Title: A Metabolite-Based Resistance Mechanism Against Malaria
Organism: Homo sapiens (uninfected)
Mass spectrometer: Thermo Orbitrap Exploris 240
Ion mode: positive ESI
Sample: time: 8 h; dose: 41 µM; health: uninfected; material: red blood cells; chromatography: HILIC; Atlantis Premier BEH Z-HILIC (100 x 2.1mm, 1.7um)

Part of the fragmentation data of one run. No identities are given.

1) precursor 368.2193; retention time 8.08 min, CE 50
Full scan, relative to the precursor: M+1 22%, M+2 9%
Major	134.1945; 94.3661; 78.0360; 60.3086; 59.1061; 56.3904

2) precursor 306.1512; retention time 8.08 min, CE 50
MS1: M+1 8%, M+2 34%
Major	260.1457; 258.1284; 161.1579; 108.7558

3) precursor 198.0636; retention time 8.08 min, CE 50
Major	195.8721; 109.5772; 70.6470; 66.4545; 63.6192

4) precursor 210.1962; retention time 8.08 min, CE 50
Major	161.3438; 151.0386; 139.1232; 134.0715; 82.2304; 57.4783; 53.4560

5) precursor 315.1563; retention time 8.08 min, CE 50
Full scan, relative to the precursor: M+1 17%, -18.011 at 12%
Major	274.4599; 144.5178; 135.9964; 66.9604

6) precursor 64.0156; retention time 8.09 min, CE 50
Major	59.8183; 58.3555; 57.7454; 57.3776; 54.5614; 54.4076; 54.0945; 54.0138; 53.4623; 52.9007; 50.0121; 45.9447; 45.7869; 45.5527; 45.3805; 44.4372; 44.1428; 44.0289; 42.9500; 42.4370; 41.4656; 40.9064

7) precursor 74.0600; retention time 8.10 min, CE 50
Major	46.0651
Minor	74.0601

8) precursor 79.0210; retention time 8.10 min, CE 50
Major	79.0211; 63.9979

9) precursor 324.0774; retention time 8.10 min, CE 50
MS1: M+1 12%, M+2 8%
Major	222.0477; 172.3057; 148.7506; 146.0724; 102.1974; 78.0171

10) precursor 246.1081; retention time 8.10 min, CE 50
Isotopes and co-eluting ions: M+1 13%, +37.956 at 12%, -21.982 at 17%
Major	246.1100; 229.0821; 110.1245; 58.9056

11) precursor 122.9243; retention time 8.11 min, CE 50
Major	80.0496; 76.0942
Minor	74.1078; 42.9956

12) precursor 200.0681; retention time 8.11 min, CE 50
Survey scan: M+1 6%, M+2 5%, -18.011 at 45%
Major	72.6248

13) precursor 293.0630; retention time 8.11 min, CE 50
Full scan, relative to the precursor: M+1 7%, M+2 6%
Major	220.0320; 135.1137; 66.6097; 53.7112

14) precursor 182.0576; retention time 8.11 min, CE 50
Major	139.1231; 102.7381; 77.1883

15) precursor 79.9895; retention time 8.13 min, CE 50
Major	62.1545; 58.2443; 52.6975; 42.1618; 40.0113

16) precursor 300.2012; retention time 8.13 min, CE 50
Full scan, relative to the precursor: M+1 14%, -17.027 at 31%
Major	228.0175; 139.0234; 70.6056

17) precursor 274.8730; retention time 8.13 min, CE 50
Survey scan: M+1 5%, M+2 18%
Major	113.8142; 91.3383; 87.8116; 75.5796; 62.1378; 53.7845; 51.8979

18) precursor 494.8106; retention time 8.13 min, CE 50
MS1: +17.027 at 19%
Major	483.6068; 302.6210; 269.2401; 120.3009; 72.8691; 53.5719

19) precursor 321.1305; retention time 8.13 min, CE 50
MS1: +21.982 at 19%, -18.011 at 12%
Major	308.9768; 260.0453; 139.9225; 53.2407

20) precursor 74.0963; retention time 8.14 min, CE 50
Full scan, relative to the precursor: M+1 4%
Major	74.0964
Minor	46.0651

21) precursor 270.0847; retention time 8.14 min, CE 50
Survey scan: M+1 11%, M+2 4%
Major	139.4131; 99.9675; 85.3731; 78.3233; 69.6552; 67.6103; 61.2067; 52.0191

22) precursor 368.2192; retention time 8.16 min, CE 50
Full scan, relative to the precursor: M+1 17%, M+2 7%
Major	202.4325; 133.8999; 115.0411; 77.5170; 64.1122; 60.1784; 58.8179

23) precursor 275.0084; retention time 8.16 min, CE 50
Major	122.9244; 116.4305; 84.6691; 78.0984

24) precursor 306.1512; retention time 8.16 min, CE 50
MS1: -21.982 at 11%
Major	272.6447; 213.0176; 211.7046; 119.8582; 103.3394; 95.3411; 65.8087; 55.1718; 52.2189; 51.1467

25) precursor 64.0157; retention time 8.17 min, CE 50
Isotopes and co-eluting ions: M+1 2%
Major	62.2043; 60.6684; 60.4794; 60.3104; 59.2295; 59.0068; 58.7609; 57.1046; 53.2242; 52.9441; 52.2421; 51.2442; 50.8160; 50.5677; 49.2724; 49.0655; 49.0097; 46.9275; 46.4487; 45.9504; 41.8246; 41.7918

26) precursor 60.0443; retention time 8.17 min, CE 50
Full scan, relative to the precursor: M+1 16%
Major	60.0443; 43.0178
Minor	42.0338

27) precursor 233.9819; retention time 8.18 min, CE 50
Major	163.2079; 144.2422; 131.9512

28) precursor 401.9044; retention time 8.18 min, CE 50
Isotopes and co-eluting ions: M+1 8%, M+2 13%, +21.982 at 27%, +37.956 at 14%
Major	221.2433; 185.1592; 87.9554; 63.7014; 56.1648

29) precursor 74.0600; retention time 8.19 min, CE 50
Major	46.0651
Minor	74.0602

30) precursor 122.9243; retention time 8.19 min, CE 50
Major	80.0494; 79.2987; 76.0941
Minor	113.2339; 94.5911; 45.6844

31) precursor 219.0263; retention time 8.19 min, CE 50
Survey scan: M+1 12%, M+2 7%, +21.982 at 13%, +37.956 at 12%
Major	130.3601; 49.8670; 49.1456

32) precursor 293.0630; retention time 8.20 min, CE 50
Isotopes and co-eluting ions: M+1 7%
Major	178.3496; 152.3383; 130.8765; 128.5713; 94.5874; 56.9561; 54.5791

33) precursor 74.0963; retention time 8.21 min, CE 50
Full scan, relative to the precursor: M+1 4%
Major	74.0964
Minor	46.0650

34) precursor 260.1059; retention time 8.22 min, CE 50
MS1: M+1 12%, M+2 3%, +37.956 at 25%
Major	201.0931; 142.0197
Minor	60.0809; 56.9287

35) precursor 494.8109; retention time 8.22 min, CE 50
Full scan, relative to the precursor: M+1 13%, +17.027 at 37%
Major	179.2813; 127.1270; 72.7495; 71.5172; 70.8678; 54.4620

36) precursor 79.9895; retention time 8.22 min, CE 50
Major	62.2259; 44.8564

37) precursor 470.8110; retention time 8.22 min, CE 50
Major	368.6489; 210.2948; 201.1077; 152.4917; 100.3723; 73.3477

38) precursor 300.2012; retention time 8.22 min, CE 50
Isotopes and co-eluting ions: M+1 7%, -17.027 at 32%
Major	235.6608; 197.7151; 165.3482; 160.6993

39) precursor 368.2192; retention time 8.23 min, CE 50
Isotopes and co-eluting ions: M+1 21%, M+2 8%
Major	207.7055; 165.7492; 152.9311; 101.7207; 96.5244; 62.7717

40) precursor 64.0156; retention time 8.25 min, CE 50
Major	50.5170; 49.8295; 46.9608

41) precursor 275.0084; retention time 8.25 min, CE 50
Major	270.3629; 237.6889; 219.0788; 156.7254; 137.2986; 105.9695; 91.1113; 68.3076; 68.2631

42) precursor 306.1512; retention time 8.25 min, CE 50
Major	138.8290; 122.9226; 97.6409

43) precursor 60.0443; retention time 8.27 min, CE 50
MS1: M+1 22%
Major	60.0443; 43.0178
Minor	44.5040; 42.3561; 42.0337

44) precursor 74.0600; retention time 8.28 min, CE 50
Major	46.0650
Minor	74.0600

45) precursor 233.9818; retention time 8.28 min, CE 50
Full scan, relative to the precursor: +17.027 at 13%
Major	208.9022; 131.9507; 94.1067

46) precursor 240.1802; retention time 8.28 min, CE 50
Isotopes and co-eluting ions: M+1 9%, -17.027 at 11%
Major	221.0128; 111.3948; 108.3145; 59.5920

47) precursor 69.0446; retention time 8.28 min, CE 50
Major	69.0447
Minor	62.2150; 49.5816; 44.2380

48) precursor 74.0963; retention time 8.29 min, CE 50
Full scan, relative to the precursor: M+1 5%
Major	74.0964
Minor	46.0651

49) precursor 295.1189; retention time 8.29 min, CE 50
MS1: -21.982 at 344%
Major	125.2982; 83.0401; 72.7543; 72.7102; 65.8137; 50.4999

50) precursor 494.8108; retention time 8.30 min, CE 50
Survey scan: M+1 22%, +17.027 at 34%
Major	397.3726; 388.1612; 179.8591; 54.0471

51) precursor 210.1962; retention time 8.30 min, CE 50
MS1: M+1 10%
Major	140.8453; 139.1243; 56.9971; 48.9597
